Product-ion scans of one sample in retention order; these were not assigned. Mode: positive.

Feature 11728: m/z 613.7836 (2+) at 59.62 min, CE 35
1061.246, 1.00
806.430, 0.99
735.394, 0.95
492.294, 0.69
421.169, 0.45
491.643, 0.26
905.414, 0.22
322.108, 0.22
531.222, 0.17
570.363, 0.11
962.314, 0.09
736.177, 0.07
641.441, 0.07
717.471, 0.06
1043.282, 0.06
403.158, 0.05
740.612, 0.04
471.104, 0.04
392.759, 0.03
474.030, 0.03
265.272, 0.02
294.106, 0.02

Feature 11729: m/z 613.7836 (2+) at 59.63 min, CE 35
1061.309, 1.00
735.411, 0.94
806.418, 0.87
492.064, 0.81
421.142, 0.45
322.072, 0.21
905.467, 0.21
1062.417, 0.19
570.382, 0.12
736.314, 0.12
807.445, 0.11
493.181, 0.11
531.198, 0.10
641.431, 0.06
962.219, 0.06
294.086, 0.06
392.898, 0.05
403.181, 0.05
1043.317, 0.05
531.857, 0.04
717.589, 0.03
740.501, 0.03
453.351, 0.03
474.202, 0.02
571.515, 0.02
1044.558, 0.02
471.430, 0.02

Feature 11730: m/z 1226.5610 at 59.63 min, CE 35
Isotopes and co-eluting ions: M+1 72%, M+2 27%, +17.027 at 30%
1106.781, 1.00
1007.947, 0.63
1115.800, 0.40
1101.654, 0.36
1151.749, 0.36
1097.776, 0.29
1052.873, 0.25
1190.531, 0.18
1180.661, 0.17
1108.349, 0.06

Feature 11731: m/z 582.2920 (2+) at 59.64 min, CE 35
735.398, 1.00
998.296, 0.65
429.164, 0.46
806.407, 0.30
673.273, 0.22
491.385, 0.16
899.271, 0.15
358.101, 0.15
570.318, 0.09
499.562, 0.08
400.688, 0.04
471.215, 0.04
773.744, 0.04
166.057, 0.04
717.410, 0.03
641.611, 0.03
330.202, 0.02
265.318, 0.02
526.214, 0.02
905.502, 0.02

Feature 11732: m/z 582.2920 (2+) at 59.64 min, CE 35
735.411, 1.00
429.076, 0.61
998.345, 0.52
806.390, 0.28
736.531, 0.21
358.035, 0.20
899.243, 0.18
999.425, 0.17
673.242, 0.16
491.341, 0.13
499.709, 0.07
807.519, 0.07
570.371, 0.07
430.121, 0.05
400.765, 0.04
717.434, 0.04
638.405, 0.03
900.377, 0.03
265.280, 0.03
674.319, 0.02
571.282, 0.02
500.311, 0.02
329.899, 0.02

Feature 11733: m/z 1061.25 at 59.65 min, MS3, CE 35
570.489, 1.00
420.991, 0.89
864.015, 0.46

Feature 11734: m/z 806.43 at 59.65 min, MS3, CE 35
641.505, 1.00
491.233, 0.84
326.124, 0.42
638.461, 0.32
542.042, 0.23
788.488, 0.23
473.521, 0.17
397.340, 0.13
552.385, 0.12
623.214, 0.12
299.818, 0.07
425.516, 0.06
544.698, 0.05
453.109, 0.05
394.314, 0.05
265.221, 0.03
613.743, 0.02
356.253, 0.02
443.213, 0.02
498.057, 0.02

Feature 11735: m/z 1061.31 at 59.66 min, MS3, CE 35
570.560, 1.00
736.000, 0.77
817.725, 0.68
978.214, 0.35

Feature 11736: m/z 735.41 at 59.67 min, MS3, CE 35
491.363, 1.00
570.273, 0.86
326.223, 0.28
471.376, 0.17
542.408, 0.15
453.058, 0.07
683.412, 0.07
227.181, 0.06
425.338, 0.06
638.472, 0.04
455.089, 0.04
265.061, 0.03
473.170, 0.03

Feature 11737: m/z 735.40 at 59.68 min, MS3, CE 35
491.310, 1.00
570.318, 0.98
326.104, 0.16
542.305, 0.15
425.311, 0.12
453.229, 0.10
227.104, 0.08
471.236, 0.08
638.638, 0.02

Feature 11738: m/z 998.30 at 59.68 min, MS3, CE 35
326.190, 1.00
673.194, 0.71
899.402, 0.60
540.386, 0.51
570.401, 0.31

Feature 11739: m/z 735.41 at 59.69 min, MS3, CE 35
491.374, 1.00
570.403, 0.87
326.190, 0.30
227.109, 0.12
542.383, 0.12
425.194, 0.10
471.396, 0.10
717.308, 0.07
552.314, 0.06
638.498, 0.04
265.117, 0.04
453.124, 0.03
298.143, 0.02

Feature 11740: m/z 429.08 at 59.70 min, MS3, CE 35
357.937, 1.00
400.797, 0.11
330.007, 0.05
399.492, 0.04

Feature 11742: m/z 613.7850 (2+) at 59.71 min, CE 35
1061.306, 1.00
735.428, 0.96
806.474, 0.93
492.049, 0.73
421.169, 0.45
322.097, 0.24
905.493, 0.23
531.254, 0.17
570.412, 0.07
1043.217, 0.07
641.380, 0.06
962.093, 0.05
474.090, 0.04
717.403, 0.04
403.009, 0.04
294.185, 0.03
393.037, 0.03
740.308, 0.03
471.400, 0.03
708.116, 0.02
788.522, 0.02

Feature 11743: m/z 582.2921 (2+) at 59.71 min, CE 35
735.403, 1.00
998.297, 0.69
429.127, 0.52
806.399, 0.31
673.267, 0.20
358.094, 0.19
899.412, 0.15
491.262, 0.10
570.354, 0.09
499.669, 0.06
717.315, 0.04
330.120, 0.03
265.196, 0.03
401.123, 0.02
898.794, 0.02

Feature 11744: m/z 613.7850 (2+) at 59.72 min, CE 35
1061.322, 1.00
806.405, 0.96
735.407, 0.93
492.059, 0.92
421.066, 0.48
321.959, 0.30
905.409, 0.21
736.339, 0.18
531.252, 0.15
807.527, 0.13
1062.465, 0.12
570.306, 0.09
403.198, 0.06
641.502, 0.05
717.319, 0.05
493.207, 0.05
421.922, 0.04
294.088, 0.04
962.309, 0.04
471.271, 0.04
740.635, 0.03
1043.347, 0.03
474.136, 0.03
453.334, 0.02
944.230, 0.02

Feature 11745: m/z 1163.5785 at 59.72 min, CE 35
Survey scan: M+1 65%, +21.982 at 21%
998.603, 1.00
735.217, 0.58
891.302, 0.49
513.317, 0.39
907.689, 0.29
491.407, 0.20

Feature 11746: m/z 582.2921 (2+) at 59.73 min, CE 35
735.400, 1.00
998.351, 0.68
429.146, 0.59
806.403, 0.28
736.392, 0.23
358.122, 0.21
899.223, 0.17
673.240, 0.16
999.455, 0.15
491.264, 0.13
499.846, 0.10
570.420, 0.08
717.499, 0.07
807.387, 0.07
430.286, 0.06
400.845, 0.05
265.174, 0.05
330.239, 0.04
900.247, 0.03
638.405, 0.03
166.093, 0.02
559.366, 0.02

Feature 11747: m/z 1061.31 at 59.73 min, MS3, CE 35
1033.478, 1.00
707.450, 0.57
948.977, 0.54
570.349, 0.16
542.606, 0.14

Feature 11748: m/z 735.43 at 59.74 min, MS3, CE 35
491.296, 1.00
570.425, 0.71
326.357, 0.22
542.190, 0.14
425.390, 0.12
638.383, 0.11
227.061, 0.09
471.445, 0.08
552.489, 0.07
473.137, 0.03
717.318, 0.03
588.505, 0.03
453.595, 0.02
445.605, 0.02

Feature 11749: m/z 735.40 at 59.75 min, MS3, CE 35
570.369, 1.00
491.323, 0.90
326.184, 0.34
425.424, 0.11
552.290, 0.08
717.384, 0.08
542.414, 0.08
227.123, 0.07
471.375, 0.07
245.058, 0.03
453.440, 0.03
374.216, 0.02
473.329, 0.02

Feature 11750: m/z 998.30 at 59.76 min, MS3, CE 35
673.315, 1.00
970.753, 0.75
326.095, 0.54
570.498, 0.42
823.281, 0.37
980.698, 0.32
641.346, 0.21
883.780, 0.20
853.624, 0.14
879.466, 0.09
754.406, 0.08

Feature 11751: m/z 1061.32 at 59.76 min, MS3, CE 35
735.593, 1.00
570.454, 0.46
452.230, 0.22

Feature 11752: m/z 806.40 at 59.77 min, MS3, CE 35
641.455, 1.00
491.380, 0.61
638.428, 0.19
326.225, 0.17
613.546, 0.14
788.544, 0.11
524.345, 0.07
542.357, 0.07
471.394, 0.05
623.471, 0.05
394.360, 0.04
544.067, 0.04
397.074, 0.04
514.517, 0.04
473.278, 0.03
354.349, 0.03
770.565, 0.03
382.362, 0.03
398.900, 0.03
735.181, 0.02
297.805, 0.02
569.959, 0.02
528.798, 0.02
226.928, 0.02

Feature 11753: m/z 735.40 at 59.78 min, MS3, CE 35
491.400, 1.00
570.401, 0.86
326.218, 0.22
425.184, 0.10
542.325, 0.09
227.016, 0.08
471.369, 0.06
638.510, 0.06
453.241, 0.03
717.179, 0.03
298.031, 0.02

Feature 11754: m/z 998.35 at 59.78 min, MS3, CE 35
570.362, 1.00
673.349, 0.81
326.205, 0.51
645.307, 0.41
641.588, 0.35
899.377, 0.20
740.773, 0.16
542.568, 0.12
429.053, 0.11
754.424, 0.10
770.467, 0.10
613.452, 0.08
655.338, 0.07
767.075, 0.06
531.324, 0.06
509.732, 0.06
373.777, 0.06
970.298, 0.06
584.067, 0.04

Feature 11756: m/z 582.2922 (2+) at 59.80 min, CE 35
735.405, 1.00
998.354, 0.61
429.222, 0.56
806.519, 0.29
899.376, 0.21
358.122, 0.19
673.257, 0.17
491.360, 0.13
570.407, 0.07
717.548, 0.05
499.723, 0.04
265.214, 0.04
330.084, 0.03
400.861, 0.03
471.250, 0.02
638.387, 0.02

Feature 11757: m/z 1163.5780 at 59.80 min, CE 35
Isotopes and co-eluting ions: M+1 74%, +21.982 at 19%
735.414, 1.00
1124.058, 0.99
1137.869, 0.73
1162.060, 0.64
727.111, 0.58
1120.310, 0.53
1058.510, 0.53
966.491, 0.50
1136.254, 0.49
1010.004, 0.45
1114.175, 0.44
815.332, 0.42
997.718, 0.36
1050.683, 0.33
1016.731, 0.32
788.881, 0.26
1152.089, 0.26
994.230, 0.21
700.015, 0.21
806.726, 0.19
657.106, 0.16
898.570, 0.15
491.072, 0.15
1145.823, 0.12
981.557, 0.12
1072.561, 0.06

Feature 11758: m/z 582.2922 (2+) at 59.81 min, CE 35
735.392, 1.00
429.137, 0.64
998.370, 0.51
806.436, 0.32
999.373, 0.28
736.490, 0.23
358.178, 0.19
673.307, 0.17
899.278, 0.15
491.338, 0.12
807.517, 0.08
430.216, 0.07
499.798, 0.07
570.367, 0.06
900.294, 0.05
400.785, 0.04
717.523, 0.04
265.186, 0.04
329.997, 0.03
485.800, 0.03
500.415, 0.02
471.256, 0.02
359.113, 0.02

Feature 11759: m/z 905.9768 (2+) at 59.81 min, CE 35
1204.645, 1.00
607.322, 0.89
735.491, 0.25
736.459, 0.24
508.263, 0.17
1039.531, 0.13
823.296, 0.12
1303.621, 0.12
409.132, 0.06
740.426, 0.06
1514.650, 0.06
863.496, 0.06
741.695, 0.05
750.414, 0.04
622.306, 0.04
480.405, 0.04
807.658, 0.03
1140.050, 0.03
1113.426, 0.03
570.654, 0.03
824.368, 0.03
562.132, 0.03
1800.495, 0.03
1189.363, 0.03
948.149, 0.03
887.530, 0.02
757.846, 0.02
1115.834, 0.02

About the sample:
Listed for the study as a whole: food metagenome, blank sample
Instrument: LTQ-FT (Thermo Fisher Scientific)
Sample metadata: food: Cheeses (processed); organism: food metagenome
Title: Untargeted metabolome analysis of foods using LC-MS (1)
